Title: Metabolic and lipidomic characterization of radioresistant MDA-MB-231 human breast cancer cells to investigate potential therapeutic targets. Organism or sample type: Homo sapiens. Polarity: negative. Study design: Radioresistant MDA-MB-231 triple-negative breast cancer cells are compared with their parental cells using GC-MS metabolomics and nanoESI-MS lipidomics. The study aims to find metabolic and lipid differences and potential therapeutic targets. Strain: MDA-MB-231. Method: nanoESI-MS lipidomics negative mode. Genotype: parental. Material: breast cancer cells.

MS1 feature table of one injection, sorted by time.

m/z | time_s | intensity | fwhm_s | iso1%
805.5 | 46 | 2.5e3 | 2 | -
776.6 | 46 | 2.5e3 | 4 | -
610.3 | 46 | 6.0e3 | 7 | -
789.6 | 46 | 5.5e3 | 1 | -
807.6 | 46 | 5.4e3 | 6 | -
612.0 | 46 | 4.8e3 | 3 | -
642.1 | 46 | 2.9e3 | 6 | 65
631.0 | 46 | 2.7e3 | 3 | -
507.3 | 46 | 2.5e3 | 5 | -
625.9 | 46 | 2.4e3 | 4 | -
808.7 | 46 | 5.0e3 | 16 | -
761.0 | 46 | 4.4e3 | 2 | -
606.8 | 46 | 4.2e3 | 3 | -
810.5 | 46 | 3.1e3 | 9 | -
581.2 | 46 | 3.0e3 | 6 | -
630.1 | 46 | 2.5e3 | 6 | -
580.6 | 46 | 2.5e3 | 2 | -
805.1 | 46 | 2.4e3 | 3 | -
790.4 | 46 | 4.5e3 | 4 | -
718.8 | 46 | 2.7e3 | 1 | -
833.8 | 46 | 2.6e3 | 2 | -
568.2 | 46 | 6.1e3 | 5 | -
582.3 | 46 | 4.5e3 | 5 | -
580.9 | 46 | 3.1e3 | 4 | -
633.1 | 46 | 2.9e3 | 11 | -
883.6 | 46 | 2.6e3 | 4 | -
586.3 | 46 | 6.6e3 | 4 | -
886.6 | 46 | 6.3e3 | 5 | -
759.8 | 46 | 6.2e3 | 3 | -
582.6 | 46 | 4.7e3 | 3 | -
567.1 | 46 | 4.6e3 | 2 | -
550.1 | 46 | 3.5e3 | 5 | -
805.8 | 46 | 2.8e3 | 4 | -
590.8 | 46 | 2.7e3 | 2 | -
1066.7 | 46 | 2.6e3 | 14 | 84
758.9 | 46 | 2.5e3 | 1 | -
611.0 | 46 | 6.2e3 | 14 | -
747.6 | 46 | 5.8e3 | 2 | -
511.2 | 46 | 4.8e3 | 6 | 43
886.6 | 46 | 4.6e3 | 3 | -
614.1 | 46 | 4.2e3 | 3 | 57
834.5 | 46 | 3.7e3 | 6 | -
775.6 | 46 | 3.7e3 | 2 | -
600.1 | 46 | 3.1e3 | 3 | -
864.6 | 46 | 3.0e3 | 3 | -
510.4 | 46 | 2.8e3 | 5 | -
597.0 | 46 | 2.8e3 | 4 | -
746.6 | 46 | 2.6e3 | 2 | -
716.6 | 46 | 2.6e3 | 4 | -
764.5 | 46 | 2.5e3 | 5 | -
1065.4 | 46 | 2.5e3 | 8 | -
1088.0 | 46 | 2.3e3 | 9 | -
539.2 | 47 | 5.7e3 | 3 | 54
616.2 | 47 | 5.5e3 | 3 | 59
761.4 | 47 | 4.7e3 | 3 | -
618.3 | 47 | 2.9e3 | 5 | -
835.0 | 47 | 2.5e3 | 2 | -
1040.8 | 47 | 2.5e3 | 5 | 90
791.5 | 47 | 2.3e3 | 2 | -
787.9 | 47 | 6.5e3 | 3 | -
805.4 | 47 | 3.3e3 | 2 | -
552.4 | 47 | 2.8e3 | 6 | -
507.2 | 47 | 2.4e3 | 13 | -
608.6 | 47 | 5.3e3 | 3 | -
835.6 | 47 | 5.2e3 | 4 | -
588.2 | 47 | 4.6e3 | 5 | -
538.5 | 47 | 4.2e3 | 3 | -
861.7 | 47 | 3.9e3 | 3 | 63
567.5 | 47 | 3.7e3 | 3 | -
589.2 | 47 | 3.2e3 | 4 | -
1041.7 | 47 | 2.7e3 | 6 | -
533.4 | 47 | 2.6e3 | 5 | -
550.6 | 47 | 2.6e3 | 2 | -
607.5 | 47 | 2.6e3 | 3 | -
609.6 | 47 | 4.1e3 | 3 | -
832.6 | 47 | 2.6e3 | 5 | -
1063.3 | 47 | 2.5e3 | 3 | -
578.3 | 47 | 5.5e3 | 3 | 44
613.1 | 47 | 4.1e3 | 6 | -
888.7 | 47 | 3.6e3 | 3 | -
597.5 | 47 | 3.5e3 | 4 | 49
593.5 | 47 | 3.4e3 | 3 | -
579.3 | 47 | 2.9e3 | 2 | -
618.3 | 47 | 2.4e3 | 1 | -
583.3 | 47 | 5.6e3 | 5 | -
560.3 | 47 | 4.0e3 | 5 | -
567.6 | 47 | 3.1e3 | 1 | -
591.2 | 47 | 3.1e3 | 3 | -
600.3 | 47 | 3.0e3 | 2 | -
640.1 | 47 | 2.9e3 | 3 | -
719.6 | 47 | 2.6e3 | 2 | -
750.6 | 47 | 2.6e3 | 1 | -
812.5 | 47 | 2.4e3 | 5 | -
816.6 | 47 | 2.3e3 | 4 | -
611.3 | 47 | 6.1e3 | 7 | -
562.1 | 47 | 5.5e3 | 1 | -
590.1 | 47 | 3.9e3 | 2 | -
510.8 | 47 | 3.2e3 | 1 | -
540.2 | 47 | 3.1e3 | 3 | -
551.2 | 47 | 2.9e3 | 4 | -
819.6 | 47 | 2.7e3 | 1 | -
810.8 | 47 | 2.6e3 | 2 | -
804.5 | 47 | 2.6e3 | 5 | -
642.3 | 47 | 2.4e3 | 3 | -
865.6 | 47 | 2.4e3 | 4 | -
568.3 | 47 | 6.0e3 | 3 | 44
808.2 | 47 | 4.9e3 | 9 | -
538.4 | 47 | 4.6e3 | 5 | -
761.5 | 47 | 4.3e3 | 2 | 53
568.5 | 47 | 4.3e3 | 2 | -
886.8 | 47 | 4.1e3 | 1 | -
592.3 | 47 | 3.6e3 | 1 | -
810.2 | 47 | 3.2e3 | 13 | -
597.3 | 47 | 3.1e3 | 8 | -
1066.7 | 47 | 2.9e3 | 6 | -
719.7 | 47 | 2.9e3 | 2 | -
632.2 | 47 | 2.8e3 | 3 | -
557.9 | 47 | 2.7e3 | 2 | -
640.3 | 47 | 2.7e3 | 2 | -
551.2 | 47 | 2.4e3 | 1 | -
1068.4 | 47 | 2.4e3 | 3 | -
538.1 | 48 | 5.1e3 | 3 | -
614.4 | 48 | 3.3e3 | 4 | -
722.6 | 48 | 3.3e3 | 6 | -
1065.2 | 48 | 2.6e3 | 1 | 101
749.7 | 48 | 2.5e3 | 5 | -
762.5 | 48 | 2.5e3 | 6 | -
1012.6 | 48 | 2.5e3 | 2 | -
626.3 | 48 | 2.4e3 | 1 | -
634.3 | 48 | 2.3e3 | 1 | -
787.0 | 48 | 6.1e3 | 1 | -
559.1 | 48 | 5.8e3 | 2 | -
582.3 | 48 | 5.0e3 | 1 | -
534.5 | 48 | 4.7e3 | 1 | -
612.1 | 48 | 4.5e3 | 1 | -
808.6 | 48 | 4.2e3 | 5 | -
790.5 | 48 | 4.1e3 | 2 | -
583.6 | 48 | 3.9e3 | 3 | -
818.5 | 48 | 3.8e3 | 1 | 78
509.6 | 48 | 3.2e3 | 1 | -
889.7 | 48 | 2.9e3 | 6 | 64
549.4 | 48 | 2.5e3 | 9 | -
589.6 | 48 | 2.5e3 | 1 | -
633.3 | 48 | 2.4e3 | 2 | -
561.2 | 48 | 6.7e3 | 1 | -
835.7 | 48 | 4.7e3 | 1 | 80
718.7 | 48 | 4.5e3 | 1 | -
611.3 | 48 | 4.4e3 | 1 | -
607.2 | 48 | 4.1e3 | 5 | -
567.1 | 48 | 3.9e3 | 1 | -
809.1 | 48 | 3.7e3 | 10 | -
810.6 | 48 | 3.2e3 | 3 | -
581.4 | 48 | 2.8e3 | 1 | -
632.5 | 48 | 2.7e3 | 2 | -
792.4 | 48 | 2.7e3 | 1 | 57
1062.5 | 48 | 2.4e3 | 2 | -
834.8 | 48 | 2.3e3 | 1 | -
887.6 | 48 | 6.6e3 | 2 | -
587.3 | 48 | 5.7e3 | 1 | -
509.3 | 48 | 4.8e3 | 2 | -
539.3 | 48 | 4.7e3 | 1 | -
864.7 | 48 | 3.6e3 | 1 | -
757.9 | 48 | 3.2e3 | 1 | -
579.9 | 48 | 3.1e3 | 1 | -
911.7 | 48 | 2.9e3 | 1 | -
633.1 | 48 | 2.8e3 | 2 | -
774.6 | 48 | 2.7e3 | 2 | 67
607.5 | 48 | 2.7e3 | 1 | -
615.1 | 48 | 2.6e3 | 4 | -
834.2 | 48 | 2.4e3 | 1 | -
580.5 | 48 | 2.4e3 | 1 | -
786.0 | 53 | 2.8e3 | 2 | 41
718.6 | 56 | 4.6e3 | 2 | 24
788.5 | 56 | 4.0e3 | 2 | 47
818.4 | 56 | 3.1e3 | 2 | 42
760.4 | 56 | 3.1e3 | 2 | 50
785.9 | 56 | 3.0e3 | 2 | 55
747.6 | 56 | 3.0e3 | 2 | -
786.3 | 56 | 3.0e3 | 1 | 53
748.6 | 56 | 2.8e3 | 2 | 59
885.6 | 56 | 2.5e3 | 3 | 57
794.5 | 56 | 2.5e3 | 1 | 51
790.5 | 56 | 2.4e3 | 2 | 55
766.5 | 56 | 2.4e3 | 1 | 60
785.9 | 62 | 2.4e3 | 3 | 53
718.5 | 64 | 2.6e3 | 1 | -
718.6 | 64 | 2.7e3 | 1 | 45
794.4 | 64 | 2.5e3 | 2 | 38
563.0 | 65 | 3.2e3 | 1 | -
537.1 | 65 | 3.0e3 | 1 | 29
536.8 | 65 | 2.7e3 | 1 | 33
584.7 | 65 | 2.6e3 | 1 | -
564.0 | 65 | 2.5e3 | 1 | -
585.0 | 65 | 2.5e3 | 1 | -
585.4 | 65 | 2.4e3 | 1 | 59
818.4 | 65 | 2.4e3 | 1 | -
577.8 | 68 | 6.1e3 | 4 | -
576.0 | 68 | 4.2e3 | 2 | -
639.6 | 68 | 3.9e3 | 4 | -
549.4 | 68 | 3.8e3 | 9 | -
